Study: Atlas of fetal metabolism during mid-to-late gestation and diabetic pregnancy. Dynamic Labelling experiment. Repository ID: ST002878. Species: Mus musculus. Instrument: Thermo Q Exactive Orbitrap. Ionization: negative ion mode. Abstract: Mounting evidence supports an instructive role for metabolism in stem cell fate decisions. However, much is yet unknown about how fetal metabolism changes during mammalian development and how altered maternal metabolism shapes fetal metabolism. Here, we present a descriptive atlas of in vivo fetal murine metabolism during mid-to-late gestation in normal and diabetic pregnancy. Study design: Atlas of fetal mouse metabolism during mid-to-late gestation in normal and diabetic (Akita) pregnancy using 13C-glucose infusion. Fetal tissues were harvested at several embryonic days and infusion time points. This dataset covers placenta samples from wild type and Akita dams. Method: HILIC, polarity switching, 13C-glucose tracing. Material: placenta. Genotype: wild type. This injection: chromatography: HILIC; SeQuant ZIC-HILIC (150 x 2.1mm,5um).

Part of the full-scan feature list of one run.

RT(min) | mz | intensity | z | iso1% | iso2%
15.51 | 955.183 | 3.9e4 | - | - | -
15.51 | 134.984 | 3.9e4 | - | - | -
15.51 | 874.043 | 3.9e4 | - | - | -
15.51 | 648.116 | 3.7e4 | - | - | -
15.51 | 103.412 | 3.6e4 | - | - | -
15.51 | 754.414 | 3.6e4 | - | - | -
15.51 | 944.352 | 3.5e4 | - | - | -
15.51 | 860.711 | 3.4e4 | - | - | -
15.51 | 931.355 | 3.1e4 | 3 | 265 | -
15.51 | 984.170 | 3.1e4 | 2 | 82 | -
15.51 | 838.722 | 2.9e4 | - | - | -
15.51 | 683.772 | 2.5e4 | - | - | -
15.51 | 979.674 | 2.4e4 | - | - | -
15.51 | 81.990 | 2.0e4 | - | - | -
15.51 | 760.752 | 2.0e4 | - | - | -
15.51 | 484.849 | 1.7e4 | - | - | -
15.51 | 468.854 | 1.6e4 | - | - | -
15.51 | 239.059 | 1.4e4 | - | - | -
15.56 | 897.701 | 2.9e5 | 1 | 15 | -
15.56 | 844.719 | 2.8e5 | 1 | 13 | -
15.56 | 286.924 | 2.4e5 | - | - | -
15.56 | 877.705 | 2.4e5 | - | - | -
15.56 | 652.787 | 2.2e5 | 1 | 8 | 11
15.56 | 180.960 | 2.2e5 | - | - | -
15.56 | 449.859 | 2.1e5 | - | - | -
15.56 | 489.852 | 1.7e5 | - | - | -
15.56 | 908.700 | 1.6e5 | - | - | -
15.56 | 838.054 | 1.5e5 | - | - | -
15.56 | 895.366 | 1.5e5 | - | - | -
15.56 | 211.952 | 1.5e5 | - | - | -
15.56 | 383.888 | 1.5e5 | - | - | -
15.56 | 802.734 | 1.4e5 | - | - | -
15.56 | 253.926 | 1.4e5 | - | - | -
15.56 | 860.044 | 1.4e5 | - | - | -
15.56 | 970.680 | 1.4e5 | 1 | 18 | -
15.56 | 202.951 | 1.3e5 | - | - | -
15.56 | 246.942 | 1.2e5 | - | - | -
15.56 | 272.921 | 1.2e5 | - | - | -
15.56 | 944.018 | 1.0e5 | - | - | -
15.56 | 613.296 | 1.0e5 | 2 | 107 | -
15.56 | 293.919 | 1.0e5 | - | - | -
15.56 | 187.954 | 8.8e4 | - | - | -
15.56 | 966.008 | 7.7e4 | - | - | -
15.56 | 686.275 | 7.5e4 | 2 | 73 | -
15.56 | 359.890 | 7.5e4 | - | - | -
15.56 | 666.279 | 7.4e4 | 2 | 74 | -
15.56 | 256.926 | 7.4e4 | - | - | -
15.56 | 82.973 | 7.2e4 | - | - | -
15.56 | 931.189 | 7.1e4 | 2 | 118 | -
15.56 | 739.257 | 6.6e4 | 2 | 69 | -
15.56 | 710.269 | 6.5e4 | - | - | -
15.56 | 74.995 | 6.4e4 | - | - | -
15.56 | 796.237 | 6.3e4 | - | - | -
15.56 | 825.058 | 6.3e4 | - | - | -
15.56 | 878.207 | 5.9e4 | - | - | -
15.56 | 825.225 | 5.7e4 | - | - | -
15.56 | 326.917 | 5.6e4 | - | - | -
15.56 | 898.204 | 5.5e4 | 2 | 80 | -
15.56 | 763.252 | 5.4e4 | - | - | -
15.56 | 909.031 | 5.4e4 | - | - | -
15.56 | 816.234 | 5.3e4 | - | - | -
15.56 | 399.883 | 5.2e4 | - | - | -
15.56 | 873.710 | 5.0e4 | - | - | -
15.56 | 392.889 | 5.0e4 | - | - | -
15.56 | 860.379 | 4.7e4 | - | - | -
15.56 | 845.220 | 4.7e4 | 2 | 77 | -
15.56 | 902.202 | 4.6e4 | - | - | -
15.56 | 190.954 | 4.6e4 | - | - | -
15.56 | 314.899 | 4.5e4 | - | - | -
15.56 | 200.956 | 4.5e4 | - | - | -
15.56 | 227.947 | 4.5e4 | - | - | -
15.56 | 100.000 | 4.5e4 | - | - | -
15.56 | 661.789 | 4.4e4 | - | - | -
15.56 | 931.021 | 4.3e4 | - | - | -
15.56 | 302.919 | 4.3e4 | - | - | -
15.56 | 690.273 | 4.2e4 | - | - | -
15.56 | 789.736 | 4.2e4 | - | - | -
15.56 | 124.000 | 3.8e4 | - | - | -
15.56 | 825.392 | 3.8e4 | - | - | -
15.56 | 951.185 | 3.8e4 | - | - | -
15.56 | 163.993 | 3.6e4 | - | - | -
15.56 | 204.969 | 3.5e4 | - | - | -
15.56 | 869.217 | 3.4e4 | - | - | -
15.56 | 966.342 | 2.9e4 | - | - | -
15.56 | 90.990 | 2.8e4 | - | - | -
15.56 | 465.854 | 2.7e4 | - | - | -
15.56 | 296.918 | 2.5e4 | - | - | -
15.56 | 914.693 | 2.4e4 | - | - | -
15.56 | 717.758 | 2.1e4 | - | - | -
15.56 | 362.890 | 1.9e4 | - | - | -
15.56 | 84.989 | 1.7e4 | - | - | -
15.56 | 402.883 | 1.5e4 | - | - | -
15.56 | 305.919 | 1.4e4 | - | - | -
15.56 | 199.097 | 1.4e4 | - | - | -
15.62 | 580.311 | 6.5e4 | - | - | -
15.62 | 743.256 | 6.5e4 | - | - | -
15.62 | 122.971 | 4.8e4 | - | - | -
15.62 | 838.388 | 4.5e4 | - | - | -
15.62 | 182.987 | 3.0e4 | - | - | -
15.68 | 832.711 | 8.3e4 | - | - | -
15.68 | 852.706 | 8.0e4 | - | - | -
15.68 | 885.692 | 7.6e4 | - | - | -
15.68 | 799.725 | 6.8e4 | - | - | -
15.68 | 905.689 | 6.4e4 | - | - | -
15.68 | 938.674 | 6.2e4 | - | - | -
15.68 | 958.672 | 4.8e4 | - | - | -
15.68 | 991.656 | 3.6e4 | - | - | -
15.68 | 694.758 | 3.3e4 | - | - | -
15.68 | 641.777 | 3.2e4 | - | - | -
15.68 | 747.740 | 1.9e4 | - | - | -
15.74 | 408.854 | 3.2e5 | - | - | -
15.74 | 628.769 | 3.1e5 | - | - | -
15.74 | 840.697 | 2.8e5 | - | - | -
15.74 | 522.805 | 2.6e5 | - | - | -
15.74 | 355.872 | 2.2e5 | - | - | -
15.74 | 734.733 | 1.9e5 | - | - | -
15.74 | 375.868 | 1.8e5 | - | - | -
15.74 | 562.797 | 1.8e5 | - | - | -
15.74 | 293.898 | 1.2e5 | - | - | -
15.80 | 178.933 | 2.3e5 | - | - | -
15.80 | 206.910 | 6.6e4 | - | - | -
15.85 | 520.729 | 1.4e5 | - | - | -
15.85 | 602.674 | 1.3e5 | - | - | -
15.85 | 407.791 | 9.3e4 | - | - | -
15.85 | 325.846 | 7.5e4 | - | - | -
15.91 | 156.951 | 2.7e5 | - | - | -
15.91 | 200.941 | 1.4e5 | - | - | -
15.91 | 140.938 | 5.9e4 | - | - | -
15.91 | 287.851 | 3.9e4 | - | - | -
15.91 | 718.604 | 3.1e4 | - | - | -
15.91 | 322.841 | 2.2e4 | - | - | -
15.91 | 235.133 | 2.1e4 | - | - | -
15.91 | 934.461 | 2.0e4 | - | - | -
15.91 | 439.760 | 1.6e4 | - | - | -
15.91 | 92.033 | 9.8e3 | - | - | -
15.97 | 182.930 | 2.3e5 | - | - | -
15.97 | 285.853 | 2.1e5 | - | - | -
15.97 | 125.959 | 1.7e5 | - | - | -
15.97 | 360.796 | 1.5e5 | - | - | -
15.97 | 278.851 | 1.5e5 | - | - | -
15.97 | 498.708 | 1.4e5 | - | - | -
15.97 | 552.676 | 1.3e5 | - | - | -
15.97 | 341.819 | 1.1e5 | - | - | -
15.97 | 423.765 | 9.0e4 | - | - | -
15.97 | 320.843 | 8.5e4 | - | - | -
15.97 | 479.731 | 6.9e4 | - | - | -
15.97 | 577.650 | 6.1e4 | - | - | -
15.97 | 561.677 | 6.0e4 | - | - | -
15.97 | 81.969 | 5.1e4 | - | - | -
15.97 | 203.907 | 4.3e4 | - | - | -
15.97 | 100.963 | 4.3e4 | - | - | -
15.97 | 161.956 | 4.0e4 | - | - | -
15.97 | 238.897 | 3.9e4 | - | - | -
15.97 | 317.822 | 3.6e4 | - | - | -
15.97 | 116.962 | 3.4e4 | - | - | -
15.97 | 236.870 | 3.3e4 | - | - | -
15.97 | 425.763 | 3.2e4 | - | - | -
15.97 | 376.809 | 3.0e4 | - | - | -
15.97 | 343.817 | 3.0e4 | - | - | -
15.97 | 696.622 | 3.0e4 | - | - | -
15.97 | 150.946 | 2.8e4 | - | - | -
15.97 | 366.794 | 2.7e4 | - | - | -
15.97 | 481.729 | 2.7e4 | - | - | -
15.97 | 704.577 | 2.7e4 | - | - | -
15.97 | 160.954 | 2.6e4 | - | - | -
15.97 | 144.953 | 2.5e4 | - | - | -
15.97 | 160.941 | 2.5e4 | - | - | -
15.97 | 116.964 | 2.4e4 | - | - | -
15.97 | 158.949 | 2.4e4 | - | - | -
15.97 | 812.524 | 2.4e4 | - | - | -
15.97 | 708.560 | 2.4e4 | - | - | -
15.97 | 420.799 | 2.3e4 | - | - | -
15.97 | 150.958 | 2.1e4 | - | - | -
15.97 | 636.684 | 2.0e4 | - | - | -
15.97 | 658.667 | 1.9e4 | - | - | -
15.97 | 301.848 | 1.8e4 | - | - | -
15.97 | 523.721 | 1.8e4 | - | - | -
15.97 | 105.935 | 1.5e4 | - | - | -
15.97 | 231.020 | 1.4e4 | - | - | -
15.97 | 357.814 | 1.3e4 | - | - | -
15.97 | 118.040 | 1.0e4 | - | - | -
16.02 | 156.912 | 2.8e5 | - | - | -
16.02 | 177.930 | 2.7e5 | - | - | -
16.02 | 357.793 | 2.3e5 | - | - | -
16.02 | 141.972 | 2.3e5 | - | - | -
16.02 | 254.871 | 2.0e5 | - | - | -
16.02 | 97.982 | 1.9e5 | - | - | -
16.02 | 474.728 | 1.8e5 | - | - | -
16.02 | 298.861 | 1.7e5 | - | - | -
16.02 | 338.814 | 1.5e5 | - | - | -
16.02 | 568.650 | 1.5e5 | - | - | -
16.02 | 119.000 | 1.5e5 | - | - | -
16.02 | 74.966 | 1.5e5 | - | - | -
16.02 | 612.640 | 1.5e5 | - | - | -
16.02 | 210.881 | 1.5e5 | - | - | -
16.02 | 650.596 | 1.4e5 | - | - | -
16.02 | 303.825 | 1.3e5 | - | - | -
16.02 | 436.772 | 1.3e5 | - | - | -
16.02 | 240.857 | 1.2e5 | - | - | -
16.02 | 439.739 | 1.1e5 | - | - | -
16.02 | 652.594 | 1.0e5 | - | - | -
16.02 | 570.648 | 9.4e4 | - | - | -
16.02 | 614.638 | 8.9e4 | - | - | -
16.02 | 218.913 | 8.3e4 | - | - | -
16.02 | 219.881 | 8.2e4 | - | - | -
16.02 | 359.792 | 8.1e4 | - | - | -
16.02 | 772.533 | 7.5e4 | - | - | -
16.02 | 788.508 | 7.4e4 | - | - | -
16.02 | 476.726 | 7.4e4 | - | - | -
16.02 | 392.783 | 7.1e4 | - | - | -
16.02 | 554.674 | 6.7e4 | - | - | -
16.02 | 910.445 | 6.3e4 | - | - | -
16.02 | 574.684 | 6.2e4 | - | - | -
16.02 | 495.705 | 6.2e4 | - | - | -
16.02 | 378.768 | 6.0e4 | - | - | -
16.02 | 141.953 | 5.4e4 | - | - | -
16.02 | 438.770 | 5.4e4 | - | - | -
16.02 | 774.532 | 5.4e4 | - | - | -
16.02 | 912.443 | 5.4e4 | - | - | -
16.02 | 296.823 | 5.4e4 | - | - | -
16.02 | 516.680 | 5.1e4 | - | - | -
16.02 | 401.783 | 5.0e4 | - | - | -
16.02 | 790.505 | 5.0e4 | - | - | -
16.02 | 441.737 | 4.9e4 | - | - | -
16.02 | 174.923 | 4.8e4 | - | - | -
16.02 | 926.418 | 4.8e4 | - | - | -
16.02 | 750.551 | 4.8e4 | - | - | -
16.02 | 712.596 | 4.7e4 | - | - | -
16.02 | 256.869 | 4.6e4 | - | - | -
16.02 | 310.837 | 4.5e4 | - | - | -
16.02 | 690.587 | 4.4e4 | - | - | -
16.02 | 928.418 | 4.4e4 | - | - | -
16.02 | 134.969 | 4.4e4 | - | - | -
16.02 | 872.490 | 4.4e4 | - | - | -
16.02 | 434.734 | 4.3e4 | - | - | -
16.02 | 888.463 | 4.1e4 | - | - | -
16.02 | 674.641 | 4.0e4 | - | - | -
16.02 | 300.859 | 4.0e4 | - | - | -
16.02 | 179.928 | 4.0e4 | - | - | -
16.02 | 752.550 | 3.8e4 | - | - | -
16.02 | 115.974 | 3.7e4 | - | - | -
16.02 | 736.576 | 3.6e4 | - | - | -
16.02 | 579.649 | 3.5e4 | - | - | -
16.02 | 714.594 | 3.4e4 | - | - | -
16.02 | 97.964 | 3.4e4 | - | - | -
16.02 | 563.675 | 3.2e4 | - | - | -
16.02 | 576.683 | 3.1e4 | - | - | -
16.02 | 212.879 | 3.1e4 | - | - | -
16.02 | 222.020 | 2.9e4 | - | - | -
16.02 | 314.850 | 2.8e4 | - | - | -
16.02 | 830.499 | 2.8e4 | - | - | -
16.02 | 654.592 | 2.8e4 | - | - | -
16.02 | 844.475 | 2.8e4 | - | - | -
16.02 | 539.694 | 2.7e4 | - | - | -
16.02 | 643.608 | 2.7e4 | - | - | -
16.02 | 159.005 | 2.6e4 | - | - | -
16.02 | 460.753 | 2.5e4 | - | - | -
16.02 | 84.008 | 2.5e4 | - | - | -
16.02 | 195.941 | 2.5e4 | - | - | -
16.02 | 184.928 | 2.4e4 | - | - | -
16.02 | 418.761 | 2.4e4 | - | - | -
16.02 | 968.410 | 2.3e4 | - | - | -
16.02 | 232.904 | 2.3e4 | - | - | -
16.02 | 712.563 | 2.2e4 | - | - | -
16.02 | 572.647 | 2.2e4 | - | - | -
16.02 | 699.589 | 2.1e4 | - | - | -
16.02 | 403.781 | 2.1e4 | - | - | -
16.02 | 754.552 | 2.0e4 | - | - | -
16.02 | 455.734 | 2.0e4 | - | - | -
16.02 | 538.726 | 1.9e4 | - | - | -
16.02 | 616.637 | 1.8e4 | - | - | -
16.02 | 966.412 | 1.8e4 | - | - | -
16.02 | 260.905 | 1.8e4 | - | - | -
16.02 | 755.555 | 1.7e4 | - | - | -
16.02 | 196.905 | 1.6e4 | - | - | -
16.02 | 94.982 | 1.5e4 | - | - | -
16.02 | 716.594 | 1.3e4 | - | - | -
16.02 | 123.044 | 1.1e4 | - | - | -
16.08 | 634.622 | 1.5e5 | - | - | -
16.08 | 636.620 | 9.3e4 | - | - | -
16.08 | 458.755 | 6.1e4 | - | - | -
16.08 | 734.579 | 4.7e4 | - | - | -
16.08 | 536.728 | 4.7e4 | - | - | -
16.08 | 896.469 | 4.6e4 | - | - | -
16.08 | 828.501 | 3.7e4 | - | - | -
16.08 | 874.487 | 2.9e4 | - | - | -
16.08 | 116.952 | 2.7e4 | - | - | -
16.08 | 703.578 | 2.7e4 | - | - | -
16.08 | 500.706 | 2.4e4 | - | - | -
16.08 | 270.848 | 2.3e4 | - | - | -
16.08 | 950.435 | 2.2e4 | - | - | -
16.08 | 546.672 | 2.1e4 | - | - | -
16.08 | 914.442 | 1.8e4 | - | - | -
16.08 | 834.535 | 1.8e4 | - | - | -
16.08 | 83.024 | 1.6e4 | - | - | -
16.14 | 596.666 | 1.0e5 | - | - | -
16.14 | 894.470 | 6.4e4 | - | - | -
16.14 | 756.559 | 5.5e4 | - | - | -
16.14 | 598.664 | 5.2e4 | - | - | -
16.14 | 674.613 | 3.7e4 | - | - | -
16.14 | 695.590 | 2.2e4 | - | - | -
16.14 | 814.522 | 2.1e4 | - | - | -
16.14 | 952.436 | 1.9e4 | - | - | -
16.14 | 194.936 | 1.6e4 | - | - | -
16.14 | 362.794 | 1.6e4 | - | - | -
16.14 | 253.144 | 1.3e4 | - | - | -
16.14 | 136.039 | 1.1e4 | - | - | -
16.19 | 480.736 | 2.3e5 | - | - | -
16.19 | 235.121 | 1.4e5 | 1 | 16 | -
16.19 | 602.674 | 8.8e4 | - | - | -
16.19 | 880.496 | 3.1e4 | - | - | -
16.19 | 530.697 | 2.3e4 | - | - | -
16.19 | 207.138 | 1.9e4 | - | - | -
16.25 | 398.791 | 3.1e5 | - | - | -
16.25 | 464.762 | 2.2e5 | - | - | -
16.25 | 520.728 | 1.1e5 | - | - | -
16.25 | 344.822 | 9.3e4 | - | - | -
16.25 | 586.700 | 8.6e4 | - | - | -
16.25 | 400.789 | 8.3e4 | - | - | -
16.25 | 325.846 | 7.7e4 | - | - | -
16.25 | 466.760 | 6.6e4 | - | - | -
16.25 | 298.876 | 2.2e4 | - | - | -
16.25 | 166.059 | 1.5e4 | - | - | -
16.25 | 94.982 | 1.4e4 | - | - | -
16.30 | 382.817 | 2.6e5 | - | - | -
16.30 | 448.788 | 2.1e5 | - | - | -
16.30 | 269.879 | 1.1e5 | - | - | -
16.30 | 488.781 | 9.8e4 | - | - | -
16.30 | 391.817 | 8.6e4 | - | - | -
16.30 | 309.872 | 8.4e4 | - | - | -
16.30 | 375.843 | 8.3e4 | - | - | -
16.30 | 262.877 | 6.9e4 | - | - | -
16.30 | 570.726 | 6.2e4 | - | - | -
16.30 | 328.849 | 5.9e4 | - | - | -
16.30 | 554.752 | 5.2e4 | - | - | -
16.30 | 409.930 | 2.4e4 | - | - | -
16.30 | 304.869 | 2.3e4 | - | - | -
16.30 | 292.191 | 2.3e4 | - | - | -
16.30 | 118.050 | 2.2e4 | - | - | -
16.30 | 109.985 | 1.9e4 | - | - | -
16.30 | 344.862 | 1.9e4 | - | - | -
16.30 | 222.923 | 1.8e4 | - | - | -
16.30 | 210.925 | 1.6e4 | - | - | -
16.30 | 192.915 | 1.5e4 | - | - | -
16.30 | 124.006 | 1.3e4 | - | - | -
16.30 | 184.108 | 1.0e4 | - | - | -
16.36 | 366.843 | 2.8e5 | - | - | -
16.36 | 432.814 | 2.5e5 | - | - | -
16.36 | 178.933 | 1.8e5 | - | - | -
16.36 | 472.807 | 1.0e5 | - | - | -
16.36 | 253.905 | 7.8e4 | - | - | -
16.36 | 538.778 | 6.0e4 | - | - | -
16.36 | 368.841 | 3.7e4 | - | - | -
16.36 | 187.933 | 3.7e4 | - | - | -
16.36 | 434.812 | 3.3e4 | - | - | -
16.36 | 415.836 | 2.9e4 | - | - | -
16.36 | 282.903 | 2.6e4 | - | - | -
16.36 | 466.802 | 2.6e4 | - | - | -
16.36 | 270.893 | 2.0e4 | - | - | -
16.36 | 388.864 | 1.7e4 | - | - | -
16.36 | 332.867 | 1.7e4 | - | - | -
16.36 | 514.771 | 1.7e4 | - | - | -
16.36 | 250.918 | 1.4e4 | - | - | -
16.36 | 240.889 | 1.3e4 | - | - | -
16.36 | 269.900 | 1.3e4 | - | - | -
16.36 | 292.874 | 1.1e4 | - | - | -
16.36 | 438.829 | 9.7e3 | - | - | -
16.36 | 297.152 | 8.5e3 | - | - | -
16.41 | 416.841 | 2.9e5 | 1 | 5 | 7
16.41 | 293.898 | 1.2e5 | - | - | -
16.41 | 359.869 | 8.8e4 | - | - | -
16.41 | 393.956 | 3.7e4 | - | - | -
16.41 | 433.948 | 3.1e4 | - | - | -
16.41 | 327.984 | 3.0e4 | - | - | -
16.41 | 578.770 | 2.7e4 | - | - | -
16.41 | 499.920 | 2.4e4 | - | - | -
16.41 | 450.829 | 2.3e4 | - | - | -
16.41 | 644.742 | 2.3e4 | - | - | -
16.41 | 328.888 | 2.1e4 | - | - | -
16.41 | 572.767 | 2.0e4 | - | - | -
16.41 | 322.893 | 2.0e4 | - | - | -
16.41 | 288.895 | 1.6e4 | - | - | -
16.41 | 404.838 | 1.5e4 | - | - | -
16.41 | 856.673 | 1.4e4 | - | - | -
16.41 | 490.821 | 1.2e4 | - | - | -
16.41 | 163.112 | 1.0e4 | - | - | -
16.41 | 114.935 | 9.9e3 | - | - | -
16.47 | 456.833 | 1.2e5 | - | - | -
16.47 | 522.803 | 5.3e4 | - | - | -
16.47 | 399.863 | 2.8e4 | - | - | -
16.47 | 465.833 | 2.7e4 | - | - | -
16.47 | 562.797 | 2.6e4 | - | - | -
16.47 | 628.768 | 2.5e4 | - | - | -
16.47 | 539.912 | 2.1e4 | - | - | -
16.47 | 504.803 | 2.0e4 | - | - | -
16.47 | 284.898 | 1.8e4 | - | - | -
16.47 | 375.866 | 1.6e4 | - | - | -
16.47 | 302.898 | 1.5e4 | - | - | -
16.47 | 505.825 | 1.5e4 | - | - | -
16.47 | 384.858 | 1.4e4 | - | - | -
